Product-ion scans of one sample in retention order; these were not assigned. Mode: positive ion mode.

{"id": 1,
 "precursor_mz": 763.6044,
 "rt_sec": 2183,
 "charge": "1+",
 "moz": [184.0877, 185.0119, 393.3247, 429.3198, 455.2791, 479.3511, 481.3865, 577.6416, 578.6467, 665.7526, 705.5529, 728.7197, 745.5623, 746.5199],
 "h": [5, 2, 100, 5, 2, 3, 2, 4, 33, 3, 2, 2, 8, 3]}

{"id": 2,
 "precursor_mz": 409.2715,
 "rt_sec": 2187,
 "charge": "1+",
 "moz": [123.1159, 151.1780, 207.0899, 267.2758, 320.2555, 349.4010, 350.3652, 351.3901, 352.3566, 353.2968, 373.3506, 390.3929, 391.3611, 392.3176],
 "h": [9, 4, 4, 4, 11, 15, 5, 6, 4, 28, 11, 20, 100, 10]}

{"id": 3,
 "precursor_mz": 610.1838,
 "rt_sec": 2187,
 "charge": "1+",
 "moz": [149.0448, 167.0554, 221.0841, 225.0428, 239.0947, 266.9990, 281.0511, 285.0095, 299.0616, 344.9762, 355.0696, 400.9846, 415.0357, 418.9947],
 "h": [47, 17, 47, 8, 35, 10, 25, 97, 50, 14, 100, 23, 8, 17]}

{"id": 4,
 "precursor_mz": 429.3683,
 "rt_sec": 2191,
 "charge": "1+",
 "moz": [171.0772, 197.1466, 203.1582, 209.1017, 309.2941, 319.0277, 341.1431, 342.0426, 344.2474, 359.2504, 359.9928, 367.2802, 373.3244, 411.4626],
 "h": [18, 11, 28, 11, 15, 91, 100, 16, 19, 11, 14, 24, 13, 37]}

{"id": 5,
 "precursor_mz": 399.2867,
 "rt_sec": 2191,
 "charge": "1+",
 "moz": [143.0680, 199.0853, 247.2573, 255.2832, 269.2294, 273.2653, 279.2434, 299.1533, 300.1810, 341.3874, 353.4254, 363.3046, 381.3368, 382.4303],
 "h": [7, 12, 2, 11, 2, 3, 54, 100, 2, 3, 5, 3, 30, 4]}

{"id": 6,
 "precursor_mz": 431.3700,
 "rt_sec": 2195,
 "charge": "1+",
 "moz": [207.1083, 237.1784, 309.2281, 311.2908, 312.3847, 318.9073, 320.9339, 335.2979, 343.0562, 353.2505, 375.2367, 388.4144, 413.3196, 414.3040],
 "h": [17, 40, 16, 12, 16, 50, 100, 12, 26, 14, 33, 30, 83, 16]}

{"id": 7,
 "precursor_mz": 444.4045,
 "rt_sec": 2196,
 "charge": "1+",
 "moz": [324.9541, 338.7183, 359.0287, 371.3208, 372.3545, 386.3407, 398.3880, 401.3643, 402.3826, 409.4183, 426.4155, 427.4006, 428.1910, 429.2452],
 "h": [17, 7, 9, 15, 8, 13, 11, 10, 9, 12, 100, 65, 8, 15]}

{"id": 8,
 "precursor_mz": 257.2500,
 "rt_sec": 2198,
 "moz": [71.0957, 85.0945, 89.0580, 103.0995, 117.0932, 131.1359, 145.0943, 159.1248, 163.1622, 173.1581, 187.1747, 201.1783, 215.1781, 237.2636],
 "h": [36, 28, 60, 100, 58, 26, 23, 35, 22, 37, 57, 42, 30, 21]}

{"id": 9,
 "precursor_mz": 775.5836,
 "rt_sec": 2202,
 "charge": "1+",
 "moz": [184.1325, 339.2624, 399.2907, 574.4952, 587.6180, 590.6361, 655.5240, 677.7140, 715.7627, 731.5497, 745.7686, 757.5991, 758.6686, 767.3560],
 "h": [50, 23, 18, 19, 17, 51, 21, 30, 38, 18, 29, 100, 22, 19]}

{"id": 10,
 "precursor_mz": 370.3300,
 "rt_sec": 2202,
 "moz": [95.0483, 111.1472, 125.8427, 129.0241, 147.1436, 149.1310, 209.1788, 324.3741, 334.3447, 352.3434],
 "h": [3, 2, 2, 1, 5, 3, 1, 4, 22, 100]}

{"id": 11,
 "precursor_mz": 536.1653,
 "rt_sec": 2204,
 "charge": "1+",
 "moz": [117.0698, 149.0448, 167.0553, 221.0841, 223.0635, 225.0425, 239.0943, 281.0510, 299.0616, 326.9646, 341.0175, 344.9759, 359.0284, 415.0362],
 "h": [11, 46, 16, 9, 10, 3, 7, 53, 100, 3, 8, 19, 16, 44]}

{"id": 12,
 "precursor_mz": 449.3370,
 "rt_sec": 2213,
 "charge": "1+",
 "moz": [137.1266, 179.2326, 331.3690, 361.2924, 375.4300, 389.3690, 391.4388, 393.4030, 403.3247, 413.4163, 431.3934, 432.2238, 433.1866, 441.0185],
 "h": [4, 5, 4, 5, 11, 25, 8, 9, 4, 11, 100, 8, 5, 3]}

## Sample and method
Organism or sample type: Homo sapiens
Mass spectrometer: LTQ Orbitrap Velos
Study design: Lipidomics of primary human airway epithelial cells infected with recombinant icMERS-CoV or mock-treated, sampled over a 0 to 48 h time course. The design compares infected with time-matched mock cells to define the host lipid response.
Method: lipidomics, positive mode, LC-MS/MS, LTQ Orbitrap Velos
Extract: MPLEx chloroform/methanol, lipid phase
Material: primary human airway epithelial cells
Time: 12 h
Treatment: icMERS-CoV infection
Dataset: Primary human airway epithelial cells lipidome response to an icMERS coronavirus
